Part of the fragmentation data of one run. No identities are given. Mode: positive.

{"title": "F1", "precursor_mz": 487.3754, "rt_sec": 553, "mz_array": [98.9749, 110.1077, 112.0413, 119.0855, 146.0327, 147.1129, 148.0792, 149.1017, 162.0584, 162.9935, 169.0194, 171.0775, 173.0696, 187.1549, 193.0913, 195.1404, 209.7719, 221.1383, 258.1212, 279.1837, 283.1400, 289.1748, 297.0401, 331.1492, 371.2109, 381.2351, 445.3640, 487.3768], "intensity_array": [11, 12, 12, 12, 13, 20, 13, 11, 11, 11, 13, 12, 13, 12, 15, 12, 13, 12, 11, 11, 23, 13, 12, 11, 11, 11, 12, 100]}

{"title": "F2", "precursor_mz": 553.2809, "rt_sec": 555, "mz_array": [45.0355, 143.0836, 151.0773, 215.1434, 223.1694, 236.1905, 242.1156, 253.1380, 275.1142, 275.1959, 291.1802, 293.2053, 294.2068, 295.1473, 299.2126, 331.1461, 359.2270, 372.2725, 379.1639, 380.9984, 381.2040, 419.2701, 452.2406, 473.3063, 525.2844, 536.2535, 551.3650, 553.2784], "intensity_array": [12, 11, 11, 11, 13, 13, 14, 12, 11, 19, 11, 12, 12, 13, 12, 11, 11, 13, 15, 12, 18, 12, 20, 12, 24, 15, 21, 100]}

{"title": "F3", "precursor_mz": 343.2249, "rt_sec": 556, "mz_array": [95.0860, 107.0843, 109.0652, 110.0201, 110.1015, 112.0744, 113.0831, 119.0812, 131.0504, 132.0509, 138.0934, 142.9672, 157.0670, 162.0640, 164.1400, 165.1322, 180.1115, 180.1364, 200.1568, 217.0516, 228.7853, 229.1974, 256.1801, 268.2433, 295.2801, 300.6828, 341.2021, 343.2232], "intensity_array": [10, 10, 7, 6, 7, 6, 11, 7, 14, 13, 7, 7, 6, 16, 7, 6, 8, 7, 7, 6, 8, 6, 7, 7, 9, 9, 11, 100]}

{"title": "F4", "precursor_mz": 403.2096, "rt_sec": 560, "mz_array": [83.9905, 127.1210, 131.0509, 132.0503, 137.0612, 138.0665, 147.1142, 149.1346, 158.1025, 163.0775, 163.1483, 177.0909, 178.0937, 181.1560, 201.1641, 202.1782, 213.0224, 225.1677, 227.1526, 272.1510, 285.1942, 326.1678, 343.1852, 361.1919, 385.3448, 387.2387, 401.2855, 403.2101], "intensity_array": [15, 17, 32, 14, 52, 24, 17, 17, 15, 31, 15, 26, 18, 14, 20, 17, 13, 13, 14, 16, 14, 13, 21, 16, 15, 13, 33, 100]}

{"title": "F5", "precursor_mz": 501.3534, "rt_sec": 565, "mz_array": [65.9732, 117.0683, 119.0487, 123.1191, 143.0790, 150.0925, 164.0510, 177.1626, 182.1044, 184.0041, 185.0048, 185.1319, 195.0992, 202.0201, 229.2035, 264.2769, 268.7189, 285.1541, 288.1358, 299.1682, 322.2580, 326.1520, 329.2122, 454.2754, 469.3625, 497.7894, 499.3825, 501.3561], "intensity_array": [6, 6, 7, 6, 8, 6, 7, 9, 6, 8, 6, 7, 6, 9, 6, 6, 6, 7, 8, 6, 6, 6, 6, 6, 12, 6, 12, 100]}

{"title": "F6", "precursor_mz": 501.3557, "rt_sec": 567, "mz_array": [105.0386, 107.0844, 124.0826, 129.0512, 133.1015, 143.0932, 151.0718, 161.1084, 163.1484, 182.0883, 207.1661, 209.1535, 249.2255, 252.2787, 259.1092, 271.1879, 303.2423, 315.0337, 337.2731, 349.1989, 445.3321, 469.3587, 483.3490, 485.3000, 499.1517, 499.3263, 499.3784, 501.3565], "intensity_array": [5, 10, 5, 6, 5, 5, 6, 6, 5, 5, 5, 5, 5, 5, 5, 6, 5, 5, 7, 7, 8, 9, 5, 5, 5, 9, 14, 100]}

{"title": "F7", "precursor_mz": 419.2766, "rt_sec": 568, "mz_array": [87.9882, 95.0842, 97.0715, 105.0692, 107.0836, 117.9776, 119.0857, 122.0979, 135.1131, 143.0885, 149.1334, 152.0556, 165.1003, 186.1368, 209.1364, 235.0393, 243.0869, 253.1178, 260.1727, 271.1454, 339.2270, 351.2269, 357.1875, 359.2720, 361.2733, 373.2338, 377.1947, 419.2780], "intensity_array": [8, 8, 8, 8, 7, 8, 12, 8, 13, 7, 8, 7, 9, 11, 7, 8, 7, 8, 8, 8, 10, 11, 8, 10, 8, 8, 10, 100]}

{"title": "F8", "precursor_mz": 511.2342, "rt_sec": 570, "mz_array": [108.0816, 117.0748, 125.0833, 142.0703, 143.0838, 144.0794, 149.1237, 153.0893, 165.1247, 184.0717, 203.1710, 215.1846, 233.1507, 239.0915, 243.2030, 293.1854, 304.1467, 357.1314, 379.1886, 437.7199, 438.2079, 451.2031, 452.2216, 453.2247, 467.3366, 468.3513, 469.0352, 511.2355], "intensity_array": [3, 5, 3, 3, 3, 3, 3, 4, 4, 4, 5, 3, 3, 4, 3, 3, 3, 3, 8, 3, 5, 4, 14, 5, 3, 4, 3, 100]}

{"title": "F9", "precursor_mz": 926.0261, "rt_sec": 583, "mz_array": [143.1187, 171.1122, 172.1159, 203.1399, 260.1596, 270.1864, 274.0898, 314.1894, 327.2409, 329.1790, 343.1446, 359.2290, 371.1400, 372.1410, 456.2181, 484.2261, 485.2173, 540.3273, 584.3353, 597.3095, 598.3110, 668.3431, 669.3521, 683.3864, 695.4741, 739.3867, 810.4240, 896.5211], "intensity_array": [16, 26, 15, 27, 19, 23, 16, 16, 16, 17, 31, 21, 73, 14, 27, 100, 20, 17, 15, 50, 20, 33, 20, 24, 17, 20, 21, 20]}

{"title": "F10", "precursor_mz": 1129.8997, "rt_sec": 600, "mz_array": [135.1171, 149.1325, 163.1483, 169.1228, 177.1644, 191.1796, 195.1379, 205.1950, 209.1526, 223.1692, 237.1857, 245.2253, 249.1856, 263.2014, 277.2153, 323.2726, 341.2834, 342.2861, 359.2948, 360.2975, 361.3020], "intensity_array": [3, 5, 2, 4, 3, 3, 3, 2, 3, 3, 2, 3, 5, 3, 2, 5, 14, 4, 100, 26, 4]}

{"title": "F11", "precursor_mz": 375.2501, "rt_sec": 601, "mz_array": [106.8511, 107.0608, 109.0996, 109.1170, 119.1006, 121.1023, 131.0825, 133.1051, 135.0789, 139.1145, 147.1154, 151.1162, 163.1405, 173.1337, 175.1510, 178.1240, 179.1734, 185.0856, 191.1439, 202.0704, 229.1907, 263.1924, 267.2119, 268.0900, 299.2090, 342.6749, 355.2617, 375.2487], "intensity_array": [6, 8, 7, 6, 7, 7, 7, 10, 12, 6, 6, 7, 9, 7, 7, 6, 8, 11, 7, 7, 10, 10, 8, 7, 6, 8, 7, 100]}

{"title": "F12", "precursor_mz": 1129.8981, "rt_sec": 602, "mz_array": [135.1180, 149.1328, 163.1481, 169.1220, 177.1636, 189.1618, 195.1377, 205.1588, 205.1938, 209.1542, 223.1694, 237.1845, 245.2263, 249.1835, 263.1985, 277.2144, 323.2719, 341.2834, 342.2860, 359.2942, 360.2974, 361.2991], "intensity_array": [4, 3, 4, 4, 3, 3, 4, 2, 2, 5, 5, 3, 4, 3, 4, 3, 6, 19, 5, 100, 27, 4]}

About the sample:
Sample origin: Homo sapiens
Mass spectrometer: maXis
Study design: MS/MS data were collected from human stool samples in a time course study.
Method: maXis instrument, MS/MS
Material: stool
Project: Human Stool Study from Human Stool
Keywords: Human, Time Course, Stool
